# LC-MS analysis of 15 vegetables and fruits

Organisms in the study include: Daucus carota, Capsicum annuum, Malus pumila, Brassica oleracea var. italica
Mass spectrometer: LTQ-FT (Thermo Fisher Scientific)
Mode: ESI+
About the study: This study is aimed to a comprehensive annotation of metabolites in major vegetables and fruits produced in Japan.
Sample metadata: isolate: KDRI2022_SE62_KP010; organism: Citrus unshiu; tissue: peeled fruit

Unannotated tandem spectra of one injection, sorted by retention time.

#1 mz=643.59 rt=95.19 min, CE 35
200.09 = 106, 214.71 = 101, 277.25 = 98, 295.17 = 105, 301.42 = 140, 310.99 = 153, 317.43 = 109, 335.50 = 999, 339.15 = 105, 352.98 = 142, 361.38 = 96, 363.42 = 136, 365.32 = 102, 373.34 = 112, 395.61 = 110, 417.43 = 145, 425.29 = 224, 435.36 = 165, 455.57 = 180, 457.27 = 110, 495.29 = 122, 513.49 = 194, 521.16 = 174, 538.10 = 101, 541.40 = 108, 555.33 = 514, 569.33 = 242, 576.32 = 150, 590.08 = 99, 597.32 = 201, 599.92 = 202, 611.50 = 310, 615.45 = 95, 625.49 = 817, 626.48 = 246, 643.70 = 199

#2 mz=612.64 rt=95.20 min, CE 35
255.77 = 113, 269.20 = 146, 274.16 = 133, 279.25 = 140, 330.02 = 252, 331.08 = 162, 362.33 = 170, 363.13 = 136, 436.42 = 116, 459.40 = 166, 462.50 = 169, 464.66 = 230, 476.45 = 172, 477.23 = 248, 488.45 = 266, 505.60 = 131, 511.43 = 168, 519.04 = 151, 520.42 = 130, 528.98 = 138, 533.99 = 281, 545.21 = 306, 552.32 = 166, 553.33 = 343, 556.44 = 158, 557.33 = 393, 566.32 = 233, 568.12 = 295, 570.77 = 176, 576.83 = 404, 577.56 = 321, 594.24 = 999, 595.30 = 733, 596.25 = 115, 602.86 = 197, 612.61 = 155

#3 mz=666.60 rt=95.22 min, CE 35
257.13 = 136, 281.58 = 140, 330.24 = 298, 331.13 = 112, 336.15 = 102, 349.13 = 127, 365.30 = 143, 376.09 = 170, 377.70 = 103, 396.62 = 157, 411.23 = 114, 420.44 = 147, 429.90 = 138, 493.96 = 232, 509.11 = 168, 552.26 = 167, 553.66 = 121, 554.53 = 164, 556.09 = 151, 570.27 = 120, 578.15 = 163, 579.42 = 159, 592.35 = 211, 599.41 = 330, 604.56 = 225, 605.72 = 156, 606.59 = 113, 607.61 = 141, 609.59 = 170, 617.26 = 404, 630.23 = 213, 631.19 = 440, 635.39 = 174, 637.76 = 169, 648.50 = 999, 649.55 = 323

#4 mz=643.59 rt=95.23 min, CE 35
259.33 = 85, 264.12 = 68, 265.12 = 67, 268.27 = 76, 273.17 = 58, 304.68 = 76, 307.15 = 86, 308.96 = 116, 334.25 = 70, 335.46 = 721, 336.57 = 182, 339.17 = 160, 341.44 = 147, 343.31 = 126, 356.25 = 83, 371.18 = 83, 393.41 = 57, 417.33 = 82, 425.32 = 182, 453.48 = 56, 471.29 = 65, 495.22 = 137, 532.42 = 86, 545.28 = 104, 551.15 = 59, 557.83 = 77, 565.31 = 95, 572.87 = 91, 578.87 = 57, 581.73 = 93, 585.42 = 225, 599.32 = 95, 607.47 = 69, 608.37 = 110, 625.38 = 999, 643.69 = 116

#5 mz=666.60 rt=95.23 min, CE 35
279.28 = 163, 285.19 = 96, 299.04 = 108, 309.01 = 118, 311.39 = 149, 335.23 = 145, 341.15 = 79, 353.33 = 85, 375.41 = 91, 381.07 = 260, 389.38 = 116, 405.28 = 146, 423.17 = 175, 435.06 = 181, 461.44 = 124, 479.14 = 79, 487.26 = 99, 491.35 = 102, 523.51 = 87, 531.40 = 80, 546.70 = 80, 549.21 = 171, 573.48 = 173, 577.70 = 78, 579.59 = 98, 593.24 = 148, 604.24 = 139, 607.29 = 242, 609.58 = 97, 618.44 = 111, 621.38 = 118, 622.97 = 132, 623.70 = 78, 631.28 = 121, 649.34 = 999, 650.39 = 177

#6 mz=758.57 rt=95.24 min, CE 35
253.15 = 165, 269.11 = 296, 314.15 = 166, 314.98 = 209, 323.46 = 274, 333.49 = 240, 337.00 = 419, 413.27 = 208, 461.45 = 231, 462.39 = 187, 473.26 = 169, 481.05 = 177, 484.74 = 182, 487.33 = 241, 498.43 = 176, 501.23 = 491, 511.36 = 172, 520.34 = 180, 530.59 = 217, 542.55 = 362, 562.41 = 234, 569.23 = 220, 575.37 = 355, 610.96 = 217, 626.49 = 553, 628.84 = 305, 663.00 = 205, 673.20 = 423, 686.24 = 165, 691.38 = 165, 697.24 = 380, 700.34 = 358, 712.73 = 416, 722.12 = 293, 739.58 = 704, 740.45 = 999

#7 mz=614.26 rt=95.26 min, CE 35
247.41 = 99, 264.96 = 93, 305.27 = 94, 307.20 = 354, 333.35 = 92, 334.38 = 95, 351.28 = 200, 360.38 = 86, 401.66 = 96, 425.14 = 196, 429.42 = 251, 466.43 = 151, 483.29 = 127, 485.49 = 96, 514.37 = 89, 533.65 = 255, 539.31 = 142, 545.38 = 92, 546.99 = 193, 549.62 = 122, 551.19 = 156, 553.43 = 121, 555.07 = 141, 565.36 = 478, 569.85 = 331, 571.32 = 133, 572.32 = 999, 573.24 = 403, 578.44 = 375, 579.47 = 111, 586.56 = 144, 588.83 = 120, 595.36 = 521, 596.37 = 615, 597.38 = 590, 604.92 = 161

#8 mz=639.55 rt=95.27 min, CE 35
200.91 = 56, 249.26 = 66, 251.30 = 56, 272.24 = 115, 282.56 = 65, 333.43 = 99, 362.54 = 74, 369.38 = 203, 370.63 = 442, 371.48 = 198, 372.53 = 128, 373.29 = 211, 387.42 = 196, 388.31 = 272, 389.26 = 612, 390.34 = 535, 396.36 = 66, 406.03 = 188, 407.07 = 390, 408.23 = 128, 468.76 = 90, 552.34 = 66, 562.21 = 66, 563.12 = 121, 566.45 = 145, 587.07 = 81, 594.45 = 120, 595.09 = 64, 596.37 = 122, 604.81 = 114, 606.15 = 70, 611.54 = 255, 612.51 = 268, 621.36 = 333, 622.49 = 999, 623.31 = 85

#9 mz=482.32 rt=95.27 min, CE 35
250.10 = 64, 283.21 = 69, 340.24 = 42, 341.33 = 643, 347.37 = 52, 350.36 = 43, 382.80 = 42, 400.42 = 42, 425.55 = 141, 433.49 = 57, 437.18 = 42, 442.01 = 43, 463.58 = 112, 464.24 = 999, 465.56 = 107

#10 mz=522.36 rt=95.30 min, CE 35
183.97 = 335, 504.40 = 999

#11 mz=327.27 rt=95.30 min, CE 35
214.04 = 46, 250.24 = 51, 282.25 = 63, 292.36 = 59, 309.32 = 88, 310.22 = 999

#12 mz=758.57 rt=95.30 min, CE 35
261.15 = 449, 269.16 = 222, 321.33 = 232, 323.14 = 245, 389.45 = 217, 409.20 = 217, 416.24 = 217, 418.40 = 228, 422.46 = 217, 449.35 = 501, 477.10 = 273, 493.79 = 280, 496.44 = 672, 502.51 = 275, 505.39 = 247, 513.47 = 247, 516.02 = 337, 544.53 = 938, 550.41 = 251, 570.10 = 328, 575.63 = 413, 586.50 = 228, 603.44 = 251, 615.48 = 360, 652.24 = 233, 658.51 = 326, 665.26 = 462, 667.14 = 376, 690.97 = 234, 708.30 = 391, 712.02 = 221, 722.58 = 357, 739.70 = 593, 740.68 = 999, 742.09 = 272, 742.88 = 267

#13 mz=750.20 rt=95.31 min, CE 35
217.19 = 90, 265.03 = 85, 303.52 = 219, 365.30 = 117, 389.06 = 155, 415.11 = 90, 421.83 = 128, 459.17 = 385, 477.28 = 94, 491.64 = 123, 503.91 = 102, 521.47 = 146, 527.29 = 184, 533.60 = 98, 536.31 = 168, 545.38 = 109, 548.38 = 364, 559.17 = 166, 565.50 = 90, 577.61 = 198, 585.40 = 107, 647.35 = 106, 660.25 = 88, 661.46 = 104, 663.89 = 180, 668.69 = 201, 674.46 = 290, 689.23 = 112, 690.56 = 145, 696.25 = 133, 703.53 = 197, 704.26 = 87, 713.52 = 209, 731.30 = 999, 732.47 = 608, 736.60 = 123

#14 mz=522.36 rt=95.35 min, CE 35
184.05 = 338, 504.41 = 999

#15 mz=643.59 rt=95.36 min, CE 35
209.22 = 269, 219.14 = 113, 229.13 = 75, 275.32 = 106, 299.09 = 101, 315.01 = 90, 335.60 = 149, 336.38 = 91, 355.96 = 74, 364.42 = 105, 415.03 = 98, 439.48 = 147, 450.00 = 79, 454.36 = 76, 488.94 = 118, 489.55 = 164, 491.21 = 98, 497.65 = 109, 498.43 = 210, 511.37 = 88, 514.17 = 146, 541.73 = 127, 549.26 = 245, 556.56 = 87, 559.27 = 212, 563.46 = 175, 582.68 = 97, 585.32 = 104, 587.67 = 84, 591.42 = 127, 599.73 = 159, 608.43 = 339, 609.31 = 114, 626.45 = 999, 627.41 = 429, 643.89 = 94

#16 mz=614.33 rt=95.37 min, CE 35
177.28 = 72, 220.95 = 68, 307.45 = 75, 309.23 = 133, 334.36 = 56, 359.00 = 56, 409.37 = 66, 415.10 = 143, 425.18 = 111, 429.16 = 71, 431.43 = 75, 434.21 = 73, 442.15 = 84, 481.18 = 75, 484.64 = 78, 491.29 = 63, 495.56 = 58, 509.47 = 88, 512.62 = 84, 525.14 = 68, 555.33 = 117, 556.51 = 162, 557.56 = 80, 565.22 = 163, 571.48 = 133, 572.33 = 999, 573.31 = 472, 577.43 = 146, 578.19 = 98, 579.07 = 78, 581.70 = 69, 586.71 = 92, 590.76 = 71, 595.20 = 161, 596.31 = 436, 597.33 = 335

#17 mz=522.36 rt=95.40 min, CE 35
184.09 = 362, 504.42 = 999

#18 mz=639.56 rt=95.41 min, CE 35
205.03 = 108, 249.13 = 144, 269.33 = 58, 287.26 = 83, 333.26 = 88, 337.25 = 63, 345.26 = 49, 351.16 = 47, 359.18 = 101, 369.26 = 88, 371.30 = 404, 375.33 = 76, 387.25 = 372, 388.59 = 232, 389.33 = 999, 406.59 = 476, 407.38 = 48, 429.70 = 138, 463.52 = 63, 493.01 = 50, 507.25 = 64, 509.39 = 64, 515.37 = 83, 521.36 = 87, 537.17 = 49, 549.56 = 72, 563.33 = 157, 565.49 = 135, 575.55 = 49, 581.39 = 58, 603.39 = 114, 611.47 = 555, 620.99 = 87, 621.64 = 899, 622.61 = 89, 639.20 = 48

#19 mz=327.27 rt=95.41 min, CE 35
128.88 = 48, 214.07 = 46, 228.19 = 48, 250.27 = 88, 282.26 = 105, 309.42 = 110, 310.26 = 999

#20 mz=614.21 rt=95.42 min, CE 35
176.81 = 120, 206.90 = 133, 233.19 = 110, 265.39 = 107, 283.19 = 125, 288.81 = 84, 305.32 = 137, 307.49 = 247, 308.49 = 112, 309.32 = 107, 349.27 = 251, 363.34 = 122, 367.19 = 107, 407.30 = 99, 423.48 = 96, 429.28 = 143, 467.30 = 83, 481.57 = 84, 483.39 = 273, 495.93 = 99, 529.31 = 96, 547.24 = 124, 553.50 = 110, 555.36 = 194, 564.77 = 207, 567.68 = 519, 570.54 = 126, 572.29 = 999, 573.31 = 262, 578.03 = 524, 579.08 = 305, 583.26 = 136, 586.31 = 121, 595.61 = 817, 596.37 = 461, 597.34 = 385

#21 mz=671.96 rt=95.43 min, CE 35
255.20 = 64, 265.16 = 77, 329.25 = 52, 339.37 = 80, 355.18 = 61, 367.24 = 110, 374.37 = 90, 399.19 = 82, 417.43 = 100, 419.23 = 139, 423.21 = 91, 448.70 = 154, 478.42 = 62, 480.11 = 61, 483.66 = 67, 510.55 = 79, 511.28 = 95, 537.41 = 147, 555.65 = 54, 577.65 = 56, 583.37 = 56, 597.52 = 98, 604.26 = 77, 608.32 = 56, 611.45 = 167, 612.29 = 59, 613.61 = 83, 627.51 = 90, 631.47 = 79, 635.21 = 99, 635.83 = 65, 639.39 = 102, 645.20 = 53, 653.55 = 999, 654.68 = 140, 671.76 = 77

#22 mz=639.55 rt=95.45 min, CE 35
201.00 = 67, 204.95 = 104, 307.39 = 44, 309.20 = 41, 317.06 = 51, 360.99 = 42, 369.30 = 159, 371.21 = 220, 379.41 = 66, 387.17 = 284, 389.32 = 999, 391.16 = 61, 395.25 = 63, 406.88 = 471, 433.25 = 46, 451.00 = 49, 465.60 = 63, 477.40 = 44, 491.23 = 60, 505.08 = 52, 509.25 = 63, 551.51 = 87, 563.38 = 87, 565.22 = 78, 576.73 = 49, 579.48 = 50, 581.61 = 65, 583.18 = 70, 611.55 = 300, 621.44 = 946, 622.28 = 89

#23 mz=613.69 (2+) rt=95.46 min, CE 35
187.05 = 69, 265.46 = 69, 291.32 = 93, 295.10 = 92, 306.73 = 73, 307.42 = 155, 308.42 = 87, 323.34 = 89, 337.39 = 73, 351.25 = 77, 353.12 = 137, 395.56 = 129, 405.28 = 82, 429.39 = 79, 456.31 = 78, 496.22 = 85, 522.72 = 80, 525.54 = 85, 551.17 = 83, 555.35 = 187, 557.48 = 230, 558.47 = 95, 561.28 = 159, 565.22 = 180, 568.11 = 114, 569.85 = 86, 570.47 = 81, 572.21 = 999, 573.31 = 491, 578.26 = 72, 579.42 = 349, 581.30 = 94, 583.13 = 259, 586.37 = 169, 596.59 = 654, 597.42 = 686

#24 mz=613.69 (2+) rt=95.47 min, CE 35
183.45 = 114, 283.25 = 89, 293.20 = 82, 308.89 = 86, 338.14 = 87, 349.28 = 105, 352.22 = 234, 368.26 = 93, 370.28 = 127, 371.18 = 111, 381.21 = 106, 415.27 = 121, 419.47 = 80, 439.47 = 82, 446.30 = 112, 473.25 = 110, 483.84 = 150, 491.36 = 119, 517.47 = 197, 529.21 = 82, 532.47 = 116, 537.41 = 96, 554.07 = 167, 562.95 = 153, 564.36 = 85, 565.31 = 133, 572.20 = 999, 573.28 = 292, 577.54 = 255, 578.35 = 309, 582.39 = 331, 585.84 = 95, 586.63 = 293, 595.08 = 204, 595.92 = 610, 597.30 = 924

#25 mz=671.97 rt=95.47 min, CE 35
250.97 = 59, 255.23 = 44, 263.99 = 86, 265.27 = 100, 339.38 = 79, 365.41 = 53, 384.25 = 47, 393.40 = 50, 419.55 = 68, 435.38 = 100, 463.10 = 58, 464.38 = 44, 475.12 = 47, 489.13 = 80, 507.26 = 70, 508.06 = 75, 521.44 = 56, 551.28 = 56, 567.51 = 45, 571.21 = 52, 572.58 = 80, 581.23 = 68, 583.28 = 188, 590.52 = 46, 595.94 = 45, 597.35 = 75, 611.74 = 55, 614.75 = 59, 625.52 = 62, 626.89 = 75, 635.39 = 73, 636.09 = 103, 638.00 = 88, 639.33 = 55, 653.55 = 999, 654.53 = 113

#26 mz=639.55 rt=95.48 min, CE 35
247.06 = 114, 282.43 = 100, 283.38 = 144, 291.22 = 86, 311.42 = 140, 333.30 = 148, 333.96 = 70, 341.11 = 86, 369.33 = 173, 370.29 = 90, 371.36 = 400, 372.37 = 193, 387.23 = 342, 388.13 = 128, 389.30 = 715, 390.30 = 415, 406.35 = 79, 407.07 = 504, 408.07 = 252, 448.40 = 97, 484.41 = 73, 516.64 = 163, 531.28 = 140, 547.66 = 77, 552.29 = 92, 591.22 = 251, 594.20 = 135, 595.35 = 149, 597.14 = 69, 604.52 = 167, 608.63 = 112, 611.50 = 326, 612.50 = 195, 621.54 = 720, 622.48 = 999, 623.52 = 330

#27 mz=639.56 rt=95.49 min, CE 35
187.12 = 57, 189.23 = 60, 204.96 = 107, 235.25 = 58, 254.97 = 59, 271.23 = 85, 292.90 = 99, 317.23 = 65, 319.23 = 92, 327.24 = 72, 343.24 = 134, 348.06 = 62, 353.32 = 60, 369.39 = 66, 371.38 = 175, 387.30 = 414, 388.76 = 271, 389.38 = 999, 391.43 = 87, 403.26 = 113, 406.87 = 858, 409.37 = 58, 430.45 = 67, 435.25 = 67, 449.30 = 85, 577.67 = 77, 579.51 = 65, 593.23 = 74, 597.52 = 55, 603.02 = 56, 605.41 = 55, 607.40 = 116, 611.47 = 546, 620.95 = 217, 621.56 = 774, 622.44 = 77

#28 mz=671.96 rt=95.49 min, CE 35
236.95 = 42, 265.18 = 85, 267.10 = 95, 335.72 = 41, 352.16 = 41, 417.52 = 67, 497.46 = 42, 556.48 = 41, 594.50 = 42, 611.61 = 51, 625.57 = 107, 627.73 = 56, 635.53 = 107, 637.02 = 142, 653.50 = 999, 654.63 = 88, 655.49 = 44

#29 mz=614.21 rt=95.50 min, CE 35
209.12 = 96, 211.08 = 89, 214.95 = 106, 220.99 = 122, 225.38 = 172, 253.24 = 310, 283.26 = 152, 307.09 = 217, 323.13 = 102, 325.09 = 261, 330.94 = 100, 370.41 = 110, 380.58 = 203, 401.30 = 94, 424.33 = 99, 476.47 = 121, 478.33 = 111, 482.86 = 106, 528.94 = 94, 551.83 = 120, 553.34 = 148, 554.37 = 134, 555.50 = 183, 556.72 = 90, 557.98 = 197, 567.51 = 208, 568.48 = 179, 569.32 = 128, 570.57 = 108, 572.17 = 999, 573.21 = 140, 579.32 = 229, 581.73 = 105, 595.47 = 283, 596.47 = 262, 597.31 = 652

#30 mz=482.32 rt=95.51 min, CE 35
163.06 = 55, 205.32 = 61, 208.88 = 53, 213.14 = 76, 226.95 = 63, 233.09 = 103, 237.26 = 77, 253.24 = 54, 266.97 = 66, 293.32 = 53, 316.67 = 124, 325.20 = 165, 333.56 = 58, 339.58 = 86, 341.04 = 70, 342.51 = 198, 349.47 = 122, 351.23 = 109, 369.22 = 63, 387.47 = 70, 395.38 = 94, 397.11 = 52, 405.51 = 64, 407.52 = 51, 423.26 = 71, 425.37 = 319, 434.65 = 82, 437.21 = 120, 438.61 = 79, 442.00 = 207, 447.51 = 144, 449.15 = 66, 450.99 = 54, 465.28 = 999, 466.36 = 139, 469.22 = 59

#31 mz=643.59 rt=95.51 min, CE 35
199.30 = 72, 225.42 = 87, 262.67 = 79, 281.29 = 155, 309.34 = 80, 329.40 = 71, 333.03 = 86, 335.67 = 65, 336.32 = 89, 337.40 = 128, 349.47 = 98, 355.19 = 81, 395.26 = 84, 413.24 = 64, 423.31 = 72, 436.62 = 61, 475.62 = 84, 477.30 = 57, 503.67 = 107, 508.43 = 102, 510.70 = 78, 521.25 = 98, 527.45 = 70, 528.21 = 80, 577.09 = 90, 584.07 = 164, 584.79 = 82, 595.71 = 93, 598.43 = 56, 600.21 = 85, 603.10 = 62, 608.25 = 141, 609.18 = 198, 612.41 = 134, 626.54 = 999, 627.42 = 222

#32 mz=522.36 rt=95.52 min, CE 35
184.00 = 440, 185.09 = 58, 504.54 = 528, 505.43 = 999

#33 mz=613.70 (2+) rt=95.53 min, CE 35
295.18 = 166, 303.29 = 112, 306.16 = 172, 307.30 = 262, 309.28 = 133, 334.05 = 79, 341.24 = 125, 352.35 = 73, 383.27 = 99, 397.32 = 87, 411.31 = 79, 421.55 = 96, 429.38 = 104, 482.25 = 95, 483.61 = 83, 509.45 = 149, 511.07 = 76, 519.71 = 72, 532.23 = 115, 539.45 = 167, 546.26 = 108, 554.95 = 266, 555.55 = 85, 561.16 = 133, 564.34 = 85, 565.51 = 101, 567.57 = 293, 572.15 = 999, 573.39 = 157, 578.35 = 199, 579.25 = 167, 586.20 = 171, 595.67 = 398, 596.46 = 307, 597.26 = 499, 613.77 = 87

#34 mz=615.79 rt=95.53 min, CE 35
292.87 = 147, 309.38 = 223, 321.37 = 122, 326.98 = 120, 335.50 = 105, 349.34 = 103, 369.26 = 100, 393.41 = 154, 395.27 = 135, 409.20 = 83, 415.19 = 89, 420.13 = 85, 455.17 = 118, 465.22 = 102, 467.18 = 221, 470.50 = 85, 477.66 = 120, 501.30 = 171, 508.71 = 122, 527.46 = 90, 536.35 = 132, 557.36 = 175, 562.54 = 82, 567.61 = 132, 568.72 = 108, 569.65 = 211, 571.71 = 88, 573.11 = 576, 574.30 = 91, 579.19 = 131, 580.14 = 140, 587.58 = 87, 597.42 = 999, 598.27 = 508, 600.62 = 115, 615.93 = 130

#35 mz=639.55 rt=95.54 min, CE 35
201.17 = 82, 203.07 = 106, 215.96 = 77, 219.22 = 87, 320.10 = 113, 332.58 = 84, 333.44 = 204, 345.21 = 83, 369.23 = 244, 371.27 = 176, 387.18 = 310, 388.24 = 177, 389.27 = 999, 390.25 = 758, 403.32 = 109, 406.92 = 205, 407.87 = 562, 414.93 = 80, 476.96 = 128, 480.60 = 100, 490.83 = 100, 509.21 = 136, 564.49 = 87, 566.14 = 89, 579.57 = 109, 581.65 = 103, 587.01 = 85, 591.34 = 114, 598.90 = 104, 604.60 = 146, 605.68 = 127, 611.42 = 298, 612.62 = 433, 621.55 = 901, 622.48 = 868, 623.47 = 256

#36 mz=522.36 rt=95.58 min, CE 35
184.01 = 462, 185.07 = 79, 504.56 = 544, 505.53 = 999

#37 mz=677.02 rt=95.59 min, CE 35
283.33 = 138, 325.66 = 78, 329.12 = 120, 336.76 = 69, 367.44 = 69, 385.29 = 143, 389.31 = 67, 393.42 = 56, 395.28 = 100, 397.60 = 97, 403.42 = 135, 407.01 = 66, 413.30 = 84, 433.39 = 82, 448.72 = 73, 457.09 = 93, 489.20 = 69, 495.16 = 80, 510.51 = 63, 515.41 = 67, 516.27 = 143, 517.54 = 147, 528.70 = 56, 537.19 = 83, 547.38 = 95, 552.68 = 78, 561.71 = 56, 603.46 = 126, 605.70 = 94, 615.43 = 96, 616.74 = 106, 630.46 = 160, 640.33 = 130, 641.03 = 84, 658.48 = 999, 659.56 = 205

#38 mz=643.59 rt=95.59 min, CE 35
225.22 = 134, 250.96 = 124, 269.39 = 114, 287.31 = 200, 295.36 = 157, 308.51 = 169, 335.42 = 999, 336.34 = 357, 341.24 = 151, 347.12 = 114, 361.24 = 122, 369.26 = 303, 371.86 = 296, 397.49 = 133, 411.49 = 132, 428.51 = 169, 455.29 = 325, 483.57 = 241, 495.61 = 230, 499.57 = 120, 513.33 = 174, 567.36 = 241, 569.37 = 600, 577.58 = 111, 578.35 = 120, 585.65 = 223, 590.39 = 184, 591.49 = 110, 597.41 = 226, 607.31 = 255, 608.41 = 114, 611.51 = 199, 615.71 = 136, 624.94 = 556, 625.59 = 626, 626.22 = 247

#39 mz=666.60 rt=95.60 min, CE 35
220.96 = 41, 255.85 = 65, 311.31 = 43, 349.52 = 53, 353.34 = 64, 365.24 = 63, 385.12 = 57, 389.60 = 80, 391.18 = 49, 401.22 = 44, 407.24 = 52, 411.14 = 48, 419.36 = 43, 457.29 = 47, 481.33 = 64, 493.34 = 78, 551.22 = 52, 553.34 = 57, 579.60 = 79, 593.36 = 45, 603.61 = 78, 607.33 = 159, 611.56 = 47, 621.68 = 63, 623.45 = 87, 626.80 = 58, 633.54 = 63, 649.40 = 999

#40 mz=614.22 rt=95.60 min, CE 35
235.05 = 82, 265.07 = 110, 279.36 = 82, 295.21 = 84, 305.37 = 124, 306.65 = 77, 309.23 = 84, 311.19 = 89, 315.03 = 67, 337.87 = 73, 377.11 = 70, 385.20 = 85, 415.38 = 131, 417.65 = 69, 419.41 = 80, 422.61 = 123, 438.65 = 99, 463.33 = 73, 465.27 = 100, 481.22 = 80, 504.56 = 68, 507.69 = 107, 525.35 = 65, 539.41 = 87, 553.41 = 102, 555.22 = 81, 564.34 = 117, 567.96 = 154, 572.38 = 613, 573.42 = 147, 577.57 = 110, 578.27 = 119, 586.27 = 137, 596.21 = 999, 597.31 = 627, 604.87 = 99
